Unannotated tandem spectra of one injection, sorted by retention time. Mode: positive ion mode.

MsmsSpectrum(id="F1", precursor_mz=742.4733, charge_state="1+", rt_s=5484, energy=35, x=[458.708, 546.359, 581.319, 597.418, 608.430, 615.309, 644.682, 669.528, 724.924, 725.572], height=[44, 56, 66, 41, 38, 40, 47, 40, 99, 100])

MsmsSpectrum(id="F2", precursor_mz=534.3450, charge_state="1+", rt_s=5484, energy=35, x=[191.014, 283.298, 285.330, 319.217, 404.392, 474.405, 476.491, 495.310, 516.257, 517.095], height=[15, 17, 16, 21, 23, 12, 13, 19, 100, 12])

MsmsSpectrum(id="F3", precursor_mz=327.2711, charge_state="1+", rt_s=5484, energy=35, x=[96.949, 160.940, 181.134, 191.009, 229.050, 252.945, 255.162, 283.151, 310.061, 311.214], height=[5, 5, 4, 6, 5, 12, 11, 13, 5, 100])

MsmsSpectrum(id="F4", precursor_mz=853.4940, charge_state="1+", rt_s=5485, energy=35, x=[392.983, 478.521, 573.558, 583.404, 691.264, 779.604, 793.409, 807.100, 834.943, 835.729], height=[92, 56, 51, 66, 61, 99, 50, 53, 100, 97])

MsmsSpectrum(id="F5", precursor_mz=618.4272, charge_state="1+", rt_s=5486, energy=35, x=[225.113, 255.140, 283.342, 383.130, 414.337, 477.412, 489.909, 582.460, 600.272, 601.308], height=[26, 19, 15, 23, 18, 25, 23, 61, 100, 18])

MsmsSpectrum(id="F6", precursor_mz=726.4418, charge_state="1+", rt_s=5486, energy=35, x=[297.230, 511.240, 529.399, 623.115, 647.231, 652.551, 689.877, 691.369, 708.116, 709.186], height=[22, 19, 100, 17, 28, 26, 16, 78, 31, 19])

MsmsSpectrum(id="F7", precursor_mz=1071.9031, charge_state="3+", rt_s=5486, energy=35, x=[569.008, 636.392, 675.626, 826.605, 960.168, 990.952, 1014.021, 1401.055, 1405.165, 1468.793], height=[62, 55, 40, 59, 41, 49, 59, 43, 100, 45])

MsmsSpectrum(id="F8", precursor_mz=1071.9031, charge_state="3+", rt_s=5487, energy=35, x=[497.505, 565.441, 711.067, 747.191, 861.851, 877.559, 924.871, 1127.120, 1350.284, 1445.555], height=[100, 57, 71, 57, 72, 68, 72, 65, 74, 57])

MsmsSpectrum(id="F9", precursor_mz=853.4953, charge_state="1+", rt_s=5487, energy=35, x=[360.988, 451.498, 581.389, 591.082, 625.264, 667.243, 787.760, 807.320, 817.696, 825.871], height=[99, 100, 89, 90, 78, 70, 66, 92, 98, 75])

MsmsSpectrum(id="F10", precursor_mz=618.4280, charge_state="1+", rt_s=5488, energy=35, x=[221.115, 255.234, 292.683, 364.314, 383.289, 414.511, 477.180, 490.336, 582.344, 600.379], height=[23, 16, 11, 12, 25, 17, 25, 11, 62, 100])

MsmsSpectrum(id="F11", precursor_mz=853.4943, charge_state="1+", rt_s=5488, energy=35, x=[329.146, 443.541, 503.651, 539.452, 613.501, 665.517, 691.649, 739.580, 793.175, 835.333], height=[74, 49, 54, 49, 67, 42, 75, 48, 100, 56])

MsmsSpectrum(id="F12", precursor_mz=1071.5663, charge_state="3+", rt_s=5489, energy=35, x=[489.535, 591.362, 595.707, 675.439, 806.932, 933.931, 997.265, 1053.154, 1219.684, 1468.971], height=[67, 82, 78, 61, 61, 100, 75, 94, 97, 58])

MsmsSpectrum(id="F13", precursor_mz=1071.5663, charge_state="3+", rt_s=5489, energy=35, x=[489.305, 623.220, 732.643, 945.258, 999.648, 1102.250, 1220.544, 1256.115, 1406.061, 1545.065], height=[41, 37, 55, 42, 100, 47, 43, 49, 43, 37])

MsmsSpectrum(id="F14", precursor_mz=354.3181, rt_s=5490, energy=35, x=[128.937, 295.137, 313.227, 326.276, 331.072, 336.239], height=[3, 5, 100, 18, 40, 44])

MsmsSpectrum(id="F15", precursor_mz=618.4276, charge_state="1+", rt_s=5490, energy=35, x=[221.223, 225.115, 337.259, 365.359, 383.353, 399.341, 414.423, 477.326, 582.303, 600.435], height=[21, 21, 21, 27, 30, 20, 28, 23, 100, 97])

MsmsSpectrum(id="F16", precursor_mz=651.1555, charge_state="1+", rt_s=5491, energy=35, x=[271.149, 403.180, 433.251, 475.033, 501.068, 519.109, 565.002, 632.425, 633.285], height=[100, 3, 3, 2, 2, 62, 6, 2, 2])

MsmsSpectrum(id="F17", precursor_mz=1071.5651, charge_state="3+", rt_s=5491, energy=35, x=[496.841, 705.453, 774.418, 905.485, 909.219, 999.252, 1031.164, 1127.159, 1146.784, 1390.828], height=[83, 57, 95, 100, 82, 62, 73, 56, 72, 65])

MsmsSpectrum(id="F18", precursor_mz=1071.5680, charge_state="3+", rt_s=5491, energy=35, x=[675.477, 774.608, 918.614, 925.652, 1000.115, 1026.546, 1031.361, 1154.772, 1220.329, 1353.779], height=[61, 69, 63, 100, 33, 41, 37, 34, 86, 38])

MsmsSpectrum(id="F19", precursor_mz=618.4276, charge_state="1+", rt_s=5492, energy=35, x=[255.029, 270.258, 415.265, 430.315, 477.148, 531.391, 559.505, 565.493, 583.365, 601.413], height=[27, 17, 15, 19, 22, 19, 16, 16, 71, 100])

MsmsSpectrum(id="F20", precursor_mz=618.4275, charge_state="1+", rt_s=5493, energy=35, x=[259.201, 270.969, 308.281, 415.442, 489.479, 531.484, 550.624, 559.470, 583.413, 601.483], height=[18, 21, 22, 27, 19, 20, 17, 32, 93, 100])

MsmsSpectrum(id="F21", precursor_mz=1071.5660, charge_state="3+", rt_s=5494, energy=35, x=[774.332, 1055.439, 1092.074, 1101.989, 1220.984, 1292.797, 1346.138, 1356.017, 1469.718, 1470.761], height=[85, 71, 71, 98, 82, 62, 56, 59, 68, 100])

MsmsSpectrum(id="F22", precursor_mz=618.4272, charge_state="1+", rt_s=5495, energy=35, x=[225.078, 255.161, 288.325, 361.153, 415.293, 550.428, 559.308, 582.744, 583.452, 601.398], height=[29, 34, 35, 34, 24, 21, 33, 26, 92, 100])

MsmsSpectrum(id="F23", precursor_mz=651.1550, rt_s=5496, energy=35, x=[271.062, 432.981, 475.068, 519.099, 565.124, 633.311], height=[100, 5, 3, 61, 8, 3])

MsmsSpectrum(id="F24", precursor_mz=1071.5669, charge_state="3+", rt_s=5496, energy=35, x=[774.142, 835.610, 943.352, 990.875, 1000.515, 1031.157, 1215.527, 1220.490, 1356.382, 1447.519], height=[93, 53, 79, 100, 66, 70, 61, 62, 100, 53])

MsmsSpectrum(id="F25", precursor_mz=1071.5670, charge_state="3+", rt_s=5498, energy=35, x=[492.615, 835.432, 885.057, 1000.475, 1031.325, 1056.153, 1215.328, 1220.404, 1255.886, 1544.513], height=[21, 33, 22, 21, 35, 48, 28, 100, 32, 32])

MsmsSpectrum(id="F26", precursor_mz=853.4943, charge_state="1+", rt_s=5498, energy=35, x=[407.110, 511.377, 607.627, 683.536, 724.374, 734.718, 765.260, 811.811, 816.565, 835.519], height=[71, 46, 42, 76, 36, 38, 100, 77, 37, 45])

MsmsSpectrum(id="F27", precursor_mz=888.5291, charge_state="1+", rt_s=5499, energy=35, x=[499.394, 513.387, 529.193, 530.497, 531.448, 609.646, 643.265, 675.395, 693.640, 708.207], height=[28, 48, 100, 92, 79, 31, 29, 42, 51, 37])

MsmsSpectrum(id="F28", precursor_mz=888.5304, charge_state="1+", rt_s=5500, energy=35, x=[437.490, 455.354, 511.412, 529.483, 655.374, 672.897, 673.553, 691.246, 796.207, 852.255], height=[7, 6, 6, 100, 5, 7, 42, 17, 4, 4])

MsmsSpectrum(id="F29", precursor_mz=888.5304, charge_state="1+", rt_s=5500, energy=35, x=[415.305, 511.273, 529.554, 530.427, 531.519, 657.462, 693.534, 830.114, 858.335, 872.198], height=[32, 33, 100, 45, 71, 59, 50, 41, 35, 52])

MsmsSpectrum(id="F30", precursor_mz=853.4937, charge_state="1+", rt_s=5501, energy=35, x=[268.155, 297.321, 430.400, 562.555, 575.642, 642.538, 711.484, 806.391, 818.667, 836.324], height=[64, 100, 41, 84, 46, 68, 83, 39, 52, 88])

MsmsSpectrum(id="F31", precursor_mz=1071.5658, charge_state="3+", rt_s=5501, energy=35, x=[496.480, 509.602, 684.950, 773.522, 774.277, 910.848, 978.588, 983.931, 1007.522, 1053.175], height=[64, 79, 50, 98, 48, 46, 100, 58, 40, 100])

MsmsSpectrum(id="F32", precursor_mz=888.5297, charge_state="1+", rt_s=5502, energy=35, x=[419.319, 437.461, 529.461, 601.365, 631.377, 673.294, 691.275, 852.841, 857.944, 870.514], height=[5, 5, 100, 4, 5, 72, 18, 5, 5, 4])

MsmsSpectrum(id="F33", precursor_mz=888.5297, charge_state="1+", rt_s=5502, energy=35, x=[281.280, 512.725, 530.297, 673.543, 674.465, 692.467, 831.681, 852.386, 857.669, 861.169], height=[18, 28, 100, 48, 89, 19, 19, 18, 19, 20])

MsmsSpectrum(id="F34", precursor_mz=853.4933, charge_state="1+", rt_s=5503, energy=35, x=[353.313, 510.495, 518.549, 530.248, 692.354, 707.946, 724.493, 810.900, 835.793, 837.246], height=[31, 56, 57, 44, 100, 49, 36, 34, 35, 84])

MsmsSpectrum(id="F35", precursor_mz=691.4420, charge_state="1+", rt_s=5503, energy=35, x=[269.028, 433.372, 529.445, 613.462, 619.798, 631.250, 633.211, 637.352, 655.583, 673.456], height=[13, 11, 50, 10, 11, 16, 11, 14, 32, 100])

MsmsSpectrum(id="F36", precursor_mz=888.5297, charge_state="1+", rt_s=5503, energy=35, x=[269.313, 530.579, 531.773, 612.146, 633.435, 637.044, 657.463, 675.399, 760.558, 830.703], height=[15, 14, 36, 14, 25, 25, 15, 100, 12, 17])

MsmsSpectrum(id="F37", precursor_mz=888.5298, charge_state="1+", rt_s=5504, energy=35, x=[335.303, 511.538, 529.469, 547.407, 619.525, 637.242, 655.421, 673.289, 691.266, 852.424], height=[4, 9, 100, 6, 4, 8, 10, 78, 17, 4])

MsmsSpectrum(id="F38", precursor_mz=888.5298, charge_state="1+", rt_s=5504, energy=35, x=[512.585, 529.495, 530.546, 607.587, 638.414, 673.411, 674.498, 692.593, 707.022, 871.610], height=[15, 23, 100, 14, 24, 23, 77, 14, 13, 13])

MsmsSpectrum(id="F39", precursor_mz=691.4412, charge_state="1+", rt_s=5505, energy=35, x=[267.051, 375.247, 517.557, 529.420, 547.510, 631.193, 636.890, 655.463, 663.598, 673.314], height=[31, 18, 17, 99, 30, 16, 17, 42, 15, 100])

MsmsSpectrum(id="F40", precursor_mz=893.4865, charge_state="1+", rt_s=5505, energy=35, x=[453.269, 519.479, 615.336, 681.353, 682.350, 731.439], height=[3, 3, 33, 100, 8, 11])

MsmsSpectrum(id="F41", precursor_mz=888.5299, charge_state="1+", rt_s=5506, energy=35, x=[333.161, 529.531, 530.537, 638.513, 656.009, 674.169, 692.756, 763.016, 835.961, 871.236], height=[13, 31, 100, 9, 15, 64, 10, 11, 9, 9])

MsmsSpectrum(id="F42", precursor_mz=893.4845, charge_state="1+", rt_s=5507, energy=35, x=[453.147, 519.412, 615.253, 681.403, 682.530, 731.430], height=[3, 5, 35, 100, 5, 9])

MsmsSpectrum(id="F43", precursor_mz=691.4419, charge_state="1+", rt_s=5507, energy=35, x=[356.816, 413.237, 443.303, 444.697, 461.511, 529.479, 581.512, 630.768, 655.660, 673.296], height=[10, 11, 12, 10, 12, 45, 12, 13, 20, 100])

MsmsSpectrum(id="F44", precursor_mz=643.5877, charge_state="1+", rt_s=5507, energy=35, x=[279.198, 335.682, 339.187, 417.297, 475.283, 512.285, 583.721, 585.180, 595.599, 625.422], height=[35, 32, 30, 26, 27, 52, 30, 50, 23, 100])

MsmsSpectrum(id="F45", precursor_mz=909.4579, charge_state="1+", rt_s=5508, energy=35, x=[261.245, 301.295, 631.269, 633.531, 697.280, 735.703, 747.363, 809.229, 849.384, 891.603], height=[6, 4, 26, 8, 100, 6, 15, 5, 5, 6])

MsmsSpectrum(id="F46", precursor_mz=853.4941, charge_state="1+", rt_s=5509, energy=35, x=[565.736, 581.651, 611.422, 693.323, 719.471, 765.401, 791.301, 808.083, 834.960, 835.782], height=[80, 70, 49, 62, 64, 80, 100, 94, 92, 81])

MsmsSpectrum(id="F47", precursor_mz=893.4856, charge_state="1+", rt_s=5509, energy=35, x=[453.269, 519.518, 615.332, 681.435, 682.535, 731.414], height=[3, 5, 38, 100, 4, 8])

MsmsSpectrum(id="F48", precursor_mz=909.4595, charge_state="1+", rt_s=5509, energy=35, x=[501.493, 547.542, 631.308, 697.291, 747.460, 749.807, 799.240, 807.023, 849.293, 891.573], height=[4, 4, 41, 100, 20, 4, 7, 5, 6, 4])

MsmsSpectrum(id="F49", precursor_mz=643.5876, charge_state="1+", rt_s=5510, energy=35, x=[255.187, 337.098, 411.272, 445.539, 463.368, 513.464, 542.410, 543.315, 625.233, 625.930], height=[19, 24, 23, 30, 22, 21, 30, 18, 100, 23])

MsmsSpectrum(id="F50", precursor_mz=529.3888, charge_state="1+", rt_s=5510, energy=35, x=[159.022, 161.072, 195.128, 395.255, 419.253, 437.360, 455.292, 473.497, 493.388, 511.422], height=[13, 10, 19, 18, 24, 100, 44, 16, 16, 100])

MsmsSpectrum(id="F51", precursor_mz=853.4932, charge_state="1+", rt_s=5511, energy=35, x=[275.242, 355.398, 410.927, 447.030, 479.313, 529.603, 636.423, 637.330, 665.438, 793.462], height=[35, 37, 65, 69, 38, 48, 57, 39, 62, 100])

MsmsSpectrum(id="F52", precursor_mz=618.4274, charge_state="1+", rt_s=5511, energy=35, x=[225.221, 255.236, 270.289, 299.212, 307.132, 359.278, 414.470, 490.472, 582.420, 600.459], height=[16, 26, 19, 16, 16, 17, 35, 40, 93, 100])

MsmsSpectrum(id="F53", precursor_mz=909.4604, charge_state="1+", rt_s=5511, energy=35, x=[453.157, 597.192, 631.392, 655.913, 673.427, 697.417, 715.155, 747.559, 849.803, 891.538], height=[5, 6, 24, 5, 8, 100, 5, 12, 5, 13])

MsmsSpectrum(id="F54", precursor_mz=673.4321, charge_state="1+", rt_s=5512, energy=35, x=[293.170, 369.251, 387.400, 395.252, 443.305, 461.246, 599.454, 619.415, 637.337, 655.357], height=[19, 25, 13, 16, 15, 40, 14, 16, 60, 100])

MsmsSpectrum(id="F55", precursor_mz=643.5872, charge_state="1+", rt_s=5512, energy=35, x=[311.298, 397.255, 452.779, 467.138, 489.329, 585.347, 607.823, 608.787, 625.382, 626.286], height=[43, 34, 30, 51, 44, 46, 29, 97, 100, 91])

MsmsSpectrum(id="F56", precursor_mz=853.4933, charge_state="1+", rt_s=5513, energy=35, x=[421.252, 579.385, 625.450, 637.403, 655.266, 656.645, 679.402, 730.362, 793.929, 835.434], height=[59, 49, 48, 56, 55, 68, 48, 50, 40, 100])

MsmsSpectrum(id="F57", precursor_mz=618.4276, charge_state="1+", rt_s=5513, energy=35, x=[197.141, 221.219, 233.104, 247.167, 255.227, 269.898, 490.370, 582.315, 600.015, 600.625], height=[24, 22, 30, 30, 23, 22, 21, 100, 33, 70])

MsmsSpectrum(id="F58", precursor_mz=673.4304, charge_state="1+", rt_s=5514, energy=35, x=[351.151, 369.338, 387.359, 427.331, 461.205, 587.198, 599.419, 629.244, 637.463, 655.327], height=[16, 30, 19, 15, 25, 15, 23, 20, 69, 100])

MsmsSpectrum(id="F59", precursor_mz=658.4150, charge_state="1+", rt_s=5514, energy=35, x=[201.093, 308.875, 443.401, 461.368, 479.386, 517.495, 584.339, 623.170, 639.990, 640.677], height=[7, 8, 7, 100, 30, 9, 5, 16, 5, 12])

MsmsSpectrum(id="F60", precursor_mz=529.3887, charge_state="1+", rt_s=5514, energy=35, x=[159.062, 195.177, 395.326, 419.424, 437.383, 455.219, 473.277, 475.655, 493.691, 511.459], height=[11, 25, 14, 16, 64, 26, 17, 12, 13, 100])

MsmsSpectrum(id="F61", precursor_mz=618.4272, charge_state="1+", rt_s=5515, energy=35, x=[195.124, 209.147, 220.953, 255.272, 299.187, 317.377, 414.248, 427.260, 582.518, 600.275], height=[29, 20, 26, 50, 27, 23, 38, 23, 100, 85])

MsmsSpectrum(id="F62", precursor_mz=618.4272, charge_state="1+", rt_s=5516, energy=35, x=[283.099, 286.216, 287.164, 389.163, 415.262, 417.477, 491.238, 559.440, 583.526, 601.321], height=[13, 14, 13, 13, 15, 16, 14, 16, 56, 100])

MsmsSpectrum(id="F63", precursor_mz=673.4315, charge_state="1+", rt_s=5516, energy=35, x=[321.198, 339.195, 351.304, 369.379, 395.160, 443.282, 461.211, 587.311, 637.356, 655.310], height=[18, 15, 20, 26, 26, 19, 24, 14, 52, 100])

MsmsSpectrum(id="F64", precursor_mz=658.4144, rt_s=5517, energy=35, x=[335.280, 443.293, 461.357, 468.287, 478.926, 479.671, 517.428, 605.591, 640.685, 641.456], height=[11, 16, 100, 4, 15, 12, 7, 5, 13, 7])

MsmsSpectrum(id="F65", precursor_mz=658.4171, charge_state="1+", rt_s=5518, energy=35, x=[201.122, 335.256, 369.261, 443.302, 461.443, 479.459, 522.309, 605.286, 623.415, 640.477], height=[8, 18, 5, 8, 100, 29, 4, 8, 7, 26])

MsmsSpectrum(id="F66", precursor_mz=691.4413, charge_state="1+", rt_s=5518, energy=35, x=[352.371, 413.272, 529.319, 530.607, 575.575, 615.466, 638.471, 656.487, 674.412, 675.233], height=[15, 13, 31, 30, 20, 19, 20, 44, 100, 22])

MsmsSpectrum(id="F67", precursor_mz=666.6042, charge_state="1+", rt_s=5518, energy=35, x=[411.141, 487.340, 521.073, 534.362, 536.177, 552.618, 617.427, 635.338, 648.312, 649.410], height=[42, 43, 22, 20, 43, 44, 44, 23, 100, 77])

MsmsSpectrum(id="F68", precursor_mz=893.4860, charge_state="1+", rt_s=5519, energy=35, x=[519.420, 520.349, 615.311, 616.416, 681.552, 682.412, 683.393, 731.604, 732.532], height=[3, 5, 31, 45, 53, 100, 6, 5, 13])

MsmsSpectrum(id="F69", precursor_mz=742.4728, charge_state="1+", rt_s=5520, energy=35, x=[227.181, 397.802, 545.441, 571.821, 628.417, 643.093, 671.387, 689.401, 724.327, 725.238], height=[53, 55, 100, 80, 69, 62, 84, 78, 60, 88])

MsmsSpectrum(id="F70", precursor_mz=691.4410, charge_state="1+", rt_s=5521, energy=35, x=[268.035, 518.455, 529.597, 530.467, 548.326, 596.629, 606.380, 614.456, 656.631, 674.396], height=[16, 11, 19, 14, 19, 16, 11, 13, 54, 100])

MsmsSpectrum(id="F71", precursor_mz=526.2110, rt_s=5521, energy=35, x=[295.264, 355.438, 404.140, 435.518, 454.175, 461.992, 477.439, 482.348, 507.467, 508.274], height=[27, 45, 35, 41, 27, 31, 50, 27, 81, 100])

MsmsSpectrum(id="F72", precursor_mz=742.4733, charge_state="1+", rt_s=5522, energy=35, x=[303.214, 504.323, 545.410, 554.113, 556.617, 585.790, 643.481, 690.958, 698.159, 707.282], height=[22, 20, 100, 45, 27, 32, 34, 26, 27, 31])

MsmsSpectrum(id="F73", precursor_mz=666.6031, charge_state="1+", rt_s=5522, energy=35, x=[283.198, 289.055, 311.210, 406.164, 502.698, 613.345, 630.762, 631.532, 648.380, 649.291], height=[23, 22, 68, 24, 30, 25, 44, 41, 100, 39])

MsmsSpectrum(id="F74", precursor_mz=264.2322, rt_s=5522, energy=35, x=[120.960, 149.166, 186.188, 205.099, 206.189, 208.137, 218.020, 245.891, 247.303, 249.121], height=[28, 11, 6, 100, 28, 12, 17, 58, 10, 18])

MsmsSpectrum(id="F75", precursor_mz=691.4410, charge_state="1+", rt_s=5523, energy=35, x=[336.228, 411.319, 491.412, 530.476, 554.093, 633.829, 638.385, 656.437, 673.953, 674.648], height=[16, 27, 19, 40, 18, 18, 25, 32, 100, 75])

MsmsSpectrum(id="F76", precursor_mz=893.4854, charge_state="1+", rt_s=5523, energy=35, x=[453.423, 454.279, 520.459, 615.423, 616.345, 681.478, 682.439, 683.432, 731.495, 732.456], height=[5, 5, 4, 36, 42, 38, 100, 3, 3, 11])

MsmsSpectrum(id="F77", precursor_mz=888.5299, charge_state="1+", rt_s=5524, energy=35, x=[364.405, 449.456, 485.406, 530.937, 531.633, 633.823, 673.820, 675.080, 756.475, 758.265], height=[44, 86, 51, 100, 97, 60, 58, 86, 96, 62])

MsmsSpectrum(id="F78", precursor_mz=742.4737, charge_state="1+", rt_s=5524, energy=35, x=[541.332, 545.519, 557.674, 571.658, 612.391, 625.659, 666.666, 689.332, 724.013, 725.573], height=[31, 70, 42, 35, 34, 39, 47, 100, 51, 39])

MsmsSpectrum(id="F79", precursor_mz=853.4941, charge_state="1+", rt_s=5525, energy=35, x=[480.198, 492.269, 550.523, 581.447, 597.319, 680.641, 780.453, 791.414, 808.627, 836.146], height=[88, 86, 83, 70, 63, 57, 63, 59, 71, 100])

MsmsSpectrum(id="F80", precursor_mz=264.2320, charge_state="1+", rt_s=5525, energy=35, x=[121.032, 123.151, 149.112, 178.997, 205.107, 229.138, 236.231, 246.061, 246.777, 249.221], height=[7, 12, 13, 6, 100, 5, 20, 48, 11, 17])

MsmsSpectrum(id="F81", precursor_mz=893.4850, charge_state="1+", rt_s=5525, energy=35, x=[453.226, 454.166, 519.342, 520.467, 615.313, 616.362, 681.525, 682.435, 683.534, 732.447], height=[3, 4, 4, 7, 45, 70, 59, 100, 5, 18])

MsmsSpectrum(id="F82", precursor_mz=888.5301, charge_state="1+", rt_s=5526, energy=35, x=[405.439, 461.313, 511.450, 529.509, 547.565, 655.383, 672.753, 673.537, 691.408, 870.724], height=[3, 3, 3, 100, 4, 6, 6, 36, 10, 5])

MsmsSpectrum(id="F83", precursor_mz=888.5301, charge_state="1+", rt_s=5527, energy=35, x=[393.389, 473.055, 511.011, 531.496, 557.435, 675.344, 710.572, 733.624, 748.421, 764.080], height=[40, 38, 65, 100, 42, 84, 37, 58, 58, 85])

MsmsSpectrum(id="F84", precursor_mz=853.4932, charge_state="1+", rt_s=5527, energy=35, x=[472.428, 526.556, 540.286, 594.200, 766.199, 786.079, 808.285, 810.310, 836.242, 836.965], height=[61, 81, 54, 72, 44, 56, 61, 100, 73, 67])

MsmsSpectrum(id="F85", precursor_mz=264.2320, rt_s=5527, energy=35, x=[123.101, 162.179, 201.180, 205.129, 206.215, 208.166, 222.945, 246.182, 247.108, 249.063], height=[14, 9, 8, 100, 21, 6, 11, 39, 10, 13])

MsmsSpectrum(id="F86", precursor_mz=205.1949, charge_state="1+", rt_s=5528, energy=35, x=[81.013, 94.936, 107.040, 108.955, 121.066, 123.101, 135.094, 149.107, 163.173, 177.088], height=[7, 31, 9, 43, 41, 22, 59, 100, 29, 6])

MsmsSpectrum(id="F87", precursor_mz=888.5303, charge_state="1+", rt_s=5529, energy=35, x=[509.449, 511.929, 529.357, 530.434, 638.627, 656.394, 674.341, 707.102, 853.725, 871.363], height=[12, 19, 33, 100, 16, 11, 100, 17, 12, 22])

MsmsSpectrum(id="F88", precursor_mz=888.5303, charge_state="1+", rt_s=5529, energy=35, x=[338.287, 425.227, 529.347, 530.485, 531.373, 547.021, 583.529, 675.529, 801.655, 873.087], height=[37, 47, 96, 30, 100, 41, 36, 88, 41, 46])

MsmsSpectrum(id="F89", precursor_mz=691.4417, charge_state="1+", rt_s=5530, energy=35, x=[261.289, 411.253, 413.129, 479.012, 529.394, 547.398, 637.588, 655.454, 672.831, 673.509], height=[14, 14, 15, 15, 51, 27, 19, 30, 23, 100])

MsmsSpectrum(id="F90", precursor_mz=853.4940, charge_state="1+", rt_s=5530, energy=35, x=[484.169, 524.270, 596.371, 654.131, 655.443, 721.545, 750.184, 780.091, 836.459, 837.129], height=[52, 43, 46, 100, 40, 36, 36, 38, 90, 52])

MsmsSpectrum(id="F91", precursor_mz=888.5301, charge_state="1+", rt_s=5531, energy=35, x=[511.515, 529.395, 547.468, 637.430, 655.636, 672.845, 673.479, 691.380, 726.093, 834.976], height=[13, 100, 5, 5, 11, 3, 46, 9, 3, 3])

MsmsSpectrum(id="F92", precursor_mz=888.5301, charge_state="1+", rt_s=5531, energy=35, x=[482.138, 529.338, 530.411, 623.676, 655.465, 656.311, 673.405, 674.311, 843.049, 871.556], height=[15, 37, 100, 15, 12, 12, 19, 77, 24, 17])

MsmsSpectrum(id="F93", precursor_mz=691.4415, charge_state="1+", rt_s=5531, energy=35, x=[267.187, 411.270, 413.396, 443.407, 529.416, 545.426, 637.437, 655.316, 672.893, 673.498], height=[18, 36, 27, 16, 61, 20, 37, 55, 32, 100])

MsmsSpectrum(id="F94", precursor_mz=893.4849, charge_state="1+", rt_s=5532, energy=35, x=[347.187, 405.249, 453.347, 519.279, 615.348, 616.386, 681.393, 682.452, 731.556], height=[2, 3, 7, 5, 94, 6, 100, 6, 14])

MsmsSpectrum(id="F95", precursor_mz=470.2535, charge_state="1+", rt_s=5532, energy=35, x=[203.248, 260.245, 326.316, 382.143, 410.400, 421.449, 424.467, 429.185, 452.208, 453.520], height=[18, 12, 22, 17, 12, 27, 13, 35, 100, 18])

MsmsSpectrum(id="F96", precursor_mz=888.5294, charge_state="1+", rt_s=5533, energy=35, x=[332.828, 512.539, 529.429, 530.392, 674.288, 692.579, 809.367, 829.628, 831.442, 871.453], height=[16, 17, 66, 100, 92, 15, 17, 30, 23, 66])

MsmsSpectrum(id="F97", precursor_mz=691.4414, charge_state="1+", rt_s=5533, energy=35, x=[267.292, 411.128, 491.165, 529.407, 547.409, 603.564, 631.429, 655.563, 672.884, 673.582], height=[19, 20, 24, 53, 28, 20, 21, 33, 41, 100])

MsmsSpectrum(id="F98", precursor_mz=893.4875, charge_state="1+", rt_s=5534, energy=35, x=[405.327, 453.336, 519.420, 615.320, 616.465, 681.357, 682.487, 731.467, 732.521], height=[3, 9, 3, 100, 4, 77, 6, 17, 2])

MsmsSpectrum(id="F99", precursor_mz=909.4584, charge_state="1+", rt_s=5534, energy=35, x=[335.279, 483.319, 523.533, 567.276, 631.322, 697.417, 717.397, 747.453, 772.500, 821.547], height=[13, 8, 9, 10, 100, 42, 9, 25, 7, 7])

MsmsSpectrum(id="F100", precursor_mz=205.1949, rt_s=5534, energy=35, x=[81.033, 95.014, 106.957, 109.048, 121.044, 123.095, 135.005, 149.021, 163.089, 177.198], height=[9, 34, 13, 46, 37, 19, 58, 100, 27, 6])

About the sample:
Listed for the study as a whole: Petroselinum crispum, blank sample
Acquired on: LTQ-FT (Thermo Fisher Scientific)
Sample: treatment: greenhouse grown; organism: Petroselinum crispum; tissue: shoot
Dataset: LC-MS analysis of parsley
Accession: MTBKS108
